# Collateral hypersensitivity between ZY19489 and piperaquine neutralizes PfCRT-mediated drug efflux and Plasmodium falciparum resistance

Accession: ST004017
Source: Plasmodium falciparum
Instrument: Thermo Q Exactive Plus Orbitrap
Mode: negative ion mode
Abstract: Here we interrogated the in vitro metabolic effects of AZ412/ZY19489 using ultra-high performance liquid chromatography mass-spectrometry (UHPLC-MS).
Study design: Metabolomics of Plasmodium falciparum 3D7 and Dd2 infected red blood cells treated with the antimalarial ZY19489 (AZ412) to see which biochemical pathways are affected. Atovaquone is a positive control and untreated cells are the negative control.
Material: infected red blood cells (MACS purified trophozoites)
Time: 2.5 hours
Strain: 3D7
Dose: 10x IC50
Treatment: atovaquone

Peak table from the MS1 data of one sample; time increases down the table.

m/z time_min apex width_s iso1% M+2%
662.606 9.74 2.7e5 7 9 -
993.660 9.74 1.2e5 7 71 -
540.055 9.75 2.2e5 9 15 4
171.103 9.76 3.4e5 5 - -
694.131 9.76 1.0e5 8 24 -
744.108 9.78 9.1e4 11 27 -
217.004 9.80 3.7e5 5 - -
217.004 9.87 4.0e5 5 - -
226.146 9.92 4.8e5 8 - -
214.182 9.92 4.3e5 21 - -
217.004 9.98 4.8e5 10 - -
168.991 9.98 5.8e4 16 - -
214.182 10.02 4.8e5 7 - -
217.004 10.18 5.3e5 10 - -
308.209 10.20 9.3e4 154 - -
161.046 10.24 5.4e4 9 - -
157.124 10.40 5.2e5 51 - -
145.051 10.46 2.1e5 8 7 -
255.234 10.57 5.5e5 349 - -
157.124 10.70 5.2e5 214 - -
171.103 10.76 4.2e5 68 - -
202.988 10.76 1.8e5 136 - -
133.051 10.89 5.3e4 11 - -
299.007 10.90 8.1e4 124 - -
323.030 10.99 4.2e5 7 10 -
276.200 11.00 5.7e4 72 - -
171.103 11.30 4.3e5 27 - -
362.052 11.34 3.5e5 7 12 -
369.023 11.34 8.5e4 7 - -
219.088 11.39 2.1e5 69 - -
147.067 11.40 6.4e4 11 - -
195.034 11.57 1.3e5 7 6 -
171.103 11.62 4.2e5 8 - -
143.035 11.69 9.1e4 8 - -
171.067 11.75 1.2e5 8 10 -
339.041 11.76 9.0e4 9 - -
158.026 11.78 1.3e5 5 - -
145.051 11.81 6.7e4 19 - -
171.103 11.82 4.2e5 4 - -
158.026 11.85 1.2e5 3 - -
160.936 11.87 2.3e5 128 - -
174.899 11.87 1.2e5 6 - -
172.901 11.87 1.2e5 6 - -
130.945 11.87 1.2e5 18 - -
204.943 11.87 7.0e4 20 - -
159.940 11.87 6.0e4 21 - -
158.026 11.94 1.0e5 3 - -
116.036 11.97 8.2e4 62 - -
152.020 12.01 9.3e4 117 - -
159.067 12.02 3.5e5 7 8 -
153.016 12.02 1.2e5 115 - -
218.104 12.02 1.1e5 27 11 -
261.039 12.04 4.6e5 6 7 -
122.025 12.05 5.2e4 7 - -
330.230 12.07 5.2e4 319 18 -
259.023 12.11 6.1e4 7 - -
219.088 12.12 3.2e5 67 11 -
248.034 12.15 8.6e4 6 - -
262.130 12.16 5.8e4 29 - -
171.103 12.19 4.3e5 5 - -
199.023 12.26 7.4e4 5 - -
155.036 12.27 1.0e5 7 - -
151.040 12.31 1.1e5 6 - -
171.103 12.33 4.4e5 8 - -
232.120 12.39 2.1e5 165 - -
246.135 12.40 5.7e4 149 - -
483.186 12.44 8.8e4 7 22 -
210.151 12.46 2.9e5 9 13 -
177.077 12.50 1.6e5 91 - -
150.024 12.50 8.9e4 118 - -
196.027 12.51 6.1e4 104 - -
169.049 12.55 4.1e5 22 - -
141.056 12.55 2.9e5 40 - -
289.214 12.56 6.8e4 74 - -
344.282 12.59 1.2e5 8 21 -
246.172 12.60 1.9e5 244 - -
251.052 12.63 6.5e4 36 - -
209.005 12.63 6.1e4 193 - -
207.050 12.63 5.8e4 16 - -
235.119 12.64 8.1e4 23 13 -
327.039 12.66 5.9e4 24 - -
172.098 12.68 4.1e5 67 9 -
155.033 12.68 7.8e4 43 - -
284.991 12.69 6.2e4 25 - -
202.988 12.70 2.8e5 26 6 -
234.135 12.70 5.7e4 118 - -
115.004 12.70 5.5e4 12 - -
299.007 12.71 1.2e5 25 9 -
172.099 12.73 4.3e5 23 - -
245.035 12.79 2.6e5 25 - -
247.058 12.79 1.0e5 7 11 -
200.166 12.80 1.1e5 53 - -
178.019 12.80 5.5e4 114 - -
173.046 12.83 6.9e4 3 - -
169.049 12.84 5.1e5 5 - -
217.035 12.86 8.7e4 45 - -
147.047 12.86 7.2e4 176 - -
179.015 12.86 7.1e4 103 - -
171.103 12.87 4.5e5 11 - -
173.046 12.87 2.3e5 3 8 -
275.089 12.87 1.4e5 7 10 -
161.082 12.87 1.4e5 8 - -
169.049 12.91 4.6e5 10 - -
131.035 12.92 3.1e5 8 7 -
151.023 12.92 1.1e5 182 - -
138.057 12.93 3.8e5 6 8 -
182.046 12.93 7.8e4 6 - -
219.088 12.95 1.8e5 49 - -
151.020 12.95 1.1e5 114 - -
165.039 12.95 9.2e4 112 - -
221.024 12.95 7.4e4 80 - -
239.035 12.95 6.5e4 58 - -
131.014 12.95 5.6e4 104 - -
197.023 12.97 6.2e4 105 - -
261.074 12.97 5.8e4 20 - -
171.103 12.98 4.4e5 19 - -
194.031 12.98 1.3e5 59 - -
220.027 12.98 9.4e4 59 - -
218.032 13.00 1.8e5 45 - -
262.039 13.00 1.5e5 37 - -
219.028 13.00 1.4e5 45 - -
195.027 13.00 1.3e5 57 - -
263.035 13.00 1.0e5 38 - -
238.038 13.00 8.4e4 57 - -
247.058 13.03 1.3e5 7 11 -
289.047 13.06 7.9e4 8 - -
197.019 13.06 6.2e4 9 - -
201.077 13.06 5.3e4 11 - -
158.010 13.07 1.7e5 7 - -
243.024 13.07 7.7e4 9 - -
373.063 13.08 4.9e5 7 10 -
257.040 13.08 3.3e5 9 9 -
291.043 13.08 2.2e5 6 5 -
274.962 13.08 2.0e5 7 - -
290.047 13.08 1.7e5 6 - -
176.033 13.08 1.3e5 6 - -
201.033 13.08 1.1e5 7 - -
273.005 13.08 1.0e5 9 - -
114.020 13.08 6.8e4 10 - -
288.051 13.08 6.6e4 8 - -
157.026 13.08 6.1e4 7 - -
549.106 13.09 7.3e4 6 - -
161.046 13.10 5.5e5 4 8 -
132.032 13.10 5.5e4 6 - -
187.062 13.12 1.7e5 10 9 -
147.030 13.15 3.3e5 8 6 -
147.067 13.15 6.5e4 23 - -
363.036 13.18 3.7e5 7 11 -
157.051 13.19 6.9e4 10 - -
173.046 13.19 5.9e4 10 - -
258.208 13.24 9.1e4 25 17 -
411.128 13.26 6.4e4 6 16 -
245.033 13.28 1.6e5 8 8 21
161.007 13.29 1.1e5 8 - -
158.015 13.29 8.4e4 9 - -
134.018 13.30 5.6e5 7 - -
159.011 13.30 3.4e5 9 - -
203.018 13.30 1.9e5 9 - -
275.022 13.30 1.7e5 4 9 -
291.032 13.30 1.5e5 8 - -
290.036 13.30 1.5e5 8 - -
202.022 13.30 9.0e4 9 - -
215.018 13.30 8.1e4 6 - -
223.024 13.30 7.0e4 7 - -
289.040 13.31 6.0e4 6 - -
174.957 13.34 4.3e5 15 - -
202.109 13.35 1.1e5 22 - -
260.044 13.35 1.0e5 7 - -
262.130 13.35 6.3e4 25 - -
133.018 13.35 5.7e4 6 - -
633.129 13.39 3.7e5 8 23 7
917.224 13.39 5.7e4 4 77 -
306.068 13.39 5.3e4 6 - -
174.957 13.41 4.6e5 4 - -
218.065 13.41 9.2e4 9 - -
112.041 13.41 7.5e4 10 - -
145.051 13.43 3.3e5 8 6 -
554.125 13.45 1.0e5 7 21 -
157.087 13.47 5.1e5 35 - -
228.197 13.47 3.0e5 25 - -
117.056 13.47 2.1e5 25 6 -
131.035 13.47 1.4e5 8 - -
217.004 13.48 5.3e5 13 - -
338.068 13.48 1.9e5 6 11 -
261.073 13.49 3.7e5 2 - -
171.067 13.49 8.9e4 11 - -
354.063 13.53 6.2e4 6 - -
275.089 13.54 1.7e5 5 12 -
168.067 13.54 7.6e4 85 - -
146.091 13.54 5.8e4 21 - -
305.070 13.55 3.9e5 3 21 -
154.088 13.55 1.9e5 30 9 -
259.131 13.55 1.4e5 6 13 -
231.063 13.56 9.8e4 6 - -
188.057 13.56 7.1e4 5 - -
245.079 13.56 6.8e4 6 - -
299.007 13.59 7.0e4 28 - -
112.986 13.61 2.1e5 12 - -
528.269 13.64 3.6e5 7 22 4
145.051 13.64 3.3e5 8 7 -
